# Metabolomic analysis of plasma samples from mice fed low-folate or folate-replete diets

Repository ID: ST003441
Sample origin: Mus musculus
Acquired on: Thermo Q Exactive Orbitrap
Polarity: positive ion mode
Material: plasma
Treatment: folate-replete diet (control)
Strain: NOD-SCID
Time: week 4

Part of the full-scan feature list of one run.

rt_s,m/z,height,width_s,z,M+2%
372,132.142,2.5e5,13,-,-
372,134.109,1.8e5,13,-,-
372,87.286,1.3e5,16,-,-
372,223.033,1.1e5,9,-,-
373,747.270,5.7e5,16,1,-
373,433.331,4.4e5,115,-,-
373,790.619,3.5e5,58,-,-
373,270.085,2.4e5,12,-,-
373,144.985,2.2e5,11,-,-
373,838.626,2.1e5,23,-,-
373,86.950,2.1e5,30,-,-
373,362.138,1.5e5,8,-,-
373,90.177,1.3e5,28,-,-
374,575.124,4.7e5,12,-,-
374,733.254,3.5e5,5,-,-
374,134.081,3.4e5,15,-,-
374,221.035,2.3e5,15,-,-
374,140.068,1.8e5,8,-,-
374,110.035,1.7e5,9,-,-
374,292.066,1.6e5,15,-,-
375,502.158,6.3e5,20,-,-
375,170.096,4.1e5,63,-,-
375,137.003,4.1e5,16,-,-
375,84.508,4.0e5,6,-,-
375,119.035,3.3e5,17,-,-
375,173.154,1.9e5,8,-,-
375,128.071,1.8e5,21,-,-
375,148.060,1.8e5,9,-,-
375,190.107,1.2e5,11,-,-
375,395.043,1.2e5,12,-,-
375,89.842,9.7e4,9,-,-
377,137.050,6.1e5,17,-,-
377,139.050,3.7e5,19,-,-
377,905.592,2.1e5,30,-,-
377,232.129,1.9e5,7,-,-
377,192.131,1.6e5,13,-,-
377,218.139,1.5e5,16,-,-
377,87.063,1.5e5,15,-,-
378,208.154,1.6e5,9,-,-
378,269.081,1.6e5,13,-,-
378,746.568,1.6e5,21,-,-
379,365.206,3.6e5,61,-,-
379,877.432,2.6e5,9,-,-
379,497.343,2.6e5,81,-,-
379,735.572,2.6e5,26,-,-
379,897.115,2.5e5,8,-,-
379,245.150,1.6e5,23,-,-
379,227.103,1.5e5,21,-,-
379,92.639,1.1e5,7,-,-
379,228.232,8.5e4,7,-,-
380,205.091,5.9e5,9,-,-
380,115.075,1.2e5,12,-,-
380,163.133,1.2e5,6,-,-
380,90.177,1.2e5,6,-,-
381,118.121,4.9e5,8,-,-
381,84.508,3.9e5,13,-,-
381,189.067,3.6e5,8,-,-
381,837.615,2.6e5,125,-,-
382,150.052,5.2e5,8,-,-
382,151.058,4.6e5,15,-,-
382,87.026,3.5e5,13,-,-
382,87.511,3.0e5,74,-,-
382,171.063,2.3e5,13,-,-
382,150.010,2.2e5,12,-,-
382,212.015,2.1e5,6,-,-
382,74.023,2.0e5,18,-,-
382,144.979,1.6e5,8,-,-
382,146.081,1.2e5,25,-,-
384,107.065,5.0e5,15,-,-
384,765.225,4.9e5,18,1,-
384,188.004,4.7e5,16,-,-
384,895.778,4.4e5,13,3,-
384,150.053,4.2e5,9,-,-
384,291.155,3.7e5,19,-,-
384,125.000,2.9e5,62,-,-
384,771.240,2.1e5,20,-,-
384,422.184,1.8e5,19,-,-
384,194.022,1.6e5,12,-,-
384,132.991,1.4e5,9,-,-
385,130.065,9.1e5,13,-,-
385,115.054,5.5e5,7,-,-
385,155.075,3.1e5,13,-,-
385,89.618,2.5e5,49,-,-
385,842.736,2.2e5,7,-,-
385,265.154,1.8e5,16,-,-
385,231.143,1.8e5,39,-,-
385,259.020,1.3e5,21,-,-
385,768.551,1.2e5,7,-,-
385,283.074,1.1e5,14,-,-
386,84.285,1.0e6,96,-,-
386,140.044,7.5e5,14,-,-
386,189.068,5.5e5,12,-,-
386,160.076,5.4e5,15,-,-
386,253.006,3.3e5,13,-,-
386,84.283,3.3e5,94,-,-
386,157.072,2.5e5,14,-,-
386,211.980,2.4e5,16,-,-
386,81.045,1.9e5,31,-,-
386,267.134,1.9e5,15,-,-
386,460.148,1.8e5,20,-,-
386,108.060,1.7e5,14,-,-
386,92.045,1.7e5,15,-,-
386,798.598,1.5e5,13,-,-
386,532.269,1.5e5,7,-,-
386,89.729,1.2e5,24,-,-
386,213.978,1.2e5,7,-,-
387,249.061,8.9e5,18,-,-
387,117.057,6.4e5,15,-,-
387,142.065,5.2e5,11,-,-
387,168.069,5.0e5,47,-,-
387,134.031,3.6e5,13,-,-
387,212.012,2.5e5,6,-,-
387,212.175,2.3e5,8,-,-
387,111.059,2.3e5,14,-,-
387,91.040,2.1e5,11,-,-
387,84.081,2.0e5,21,-,-
387,416.028,1.8e5,11,-,-
387,91.054,1.7e5,7,-,-
387,521.343,1.6e5,8,-,-
387,255.005,1.5e5,8,-,-
387,87.287,1.4e5,23,-,-
387,431.169,1.4e5,9,-,-
387,208.191,1.3e5,15,-,-
387,92.732,1.2e5,47,-,-
387,136.062,1.1e5,61,-,-
388,124.059,2.7e5,14,-,-
388,176.128,2.2e5,20,-,-
388,830.566,2.0e5,34,-,-
388,188.091,1.8e5,14,-,-
388,144.044,1.8e5,14,-,-
388,188.054,1.6e5,13,-,-
388,396.168,1.5e5,38,-,-
388,156.138,1.2e5,25,-,-
388,77.038,1.0e5,8,-,-
389,820.265,9.2e5,21,1,18
389,188.078,8.1e5,15,-,-
389,155.045,8.1e5,20,-,-
389,877.768,5.6e5,12,-,-
389,206.095,4.3e5,18,-,-
389,416.184,4.1e5,19,-,-
389,805.554,3.0e5,13,-,-
389,90.066,2.4e5,8,-,-
389,796.524,1.5e5,49,-,-
389,150.108,1.4e5,7,-,-
391,155.107,4.1e5,89,-,-
391,142.065,4.0e5,7,-,-
391,621.062,2.7e5,12,-,-
391,205.176,1.8e5,12,-,-
391,84.620,1.7e5,12,-,-
391,250.064,1.3e5,13,-,-
391,146.055,1.2e5,9,-,-
391,353.207,8.4e4,9,-,-
392,212.085,6.9e5,28,-,-
392,190.074,2.3e5,7,-,-
392,87.175,2.2e5,9,-,-
392,318.125,1.6e5,11,-,-
392,203.139,1.6e5,13,-,-
392,447.347,1.5e5,12,-,-
392,87.062,1.3e5,7,-,-
392,829.554,8.9e4,12,-,-
393,400.244,3.3e5,54,-,-
393,410.105,2.5e5,22,-,-
393,188.092,1.6e5,9,-,-
393,768.588,1.3e5,40,-,-
393,185.077,8.8e4,13,-,-
394,213.123,3.7e5,80,-,-
394,312.111,2.5e5,14,-,-
394,150.078,1.6e5,18,-,-
394,189.149,1.1e5,41,-,-
394,744.553,1.1e5,6,-,-
394,227.139,9.3e4,9,-,-
394,123.092,8.9e4,8,-,-
395,212.087,7.2e5,52,-,-
395,392.287,5.0e5,550,-,-
395,887.563,1.5e5,14,-,-
395,195.123,1.3e5,8,-,-
395,236.916,1.3e5,17,-,-
395,149.060,1.2e5,15,-,-
395,171.138,1.2e5,47,-,-
395,251.054,9.8e4,14,-,-
397,878.103,7.4e5,39,-,-
397,126.074,1.9e5,33,-,-
397,175.090,9.9e4,11,-,-
397,97.040,9.1e4,25,-,-
397,173.117,7.5e4,14,-,-
398,212.106,6.3e5,67,-,-
398,877.937,5.9e5,31,-,-
398,105.954,3.0e5,99,-,-
398,512.174,1.8e5,12,-,-
398,178.123,1.6e5,68,-,-
398,218.175,1.5e5,15,-,-
398,312.120,1.2e5,13,-,-
398,163.133,1.2e5,42,-,-
398,240.142,1.2e5,53,-,-
398,91.971,1.0e5,13,-,-
399,237.911,4.5e5,38,-,-
399,322.847,3.9e5,34,-,-
399,215.094,3.4e5,67,-,-
399,214.144,1.8e5,18,-,-
399,752.946,1.8e5,22,-,-
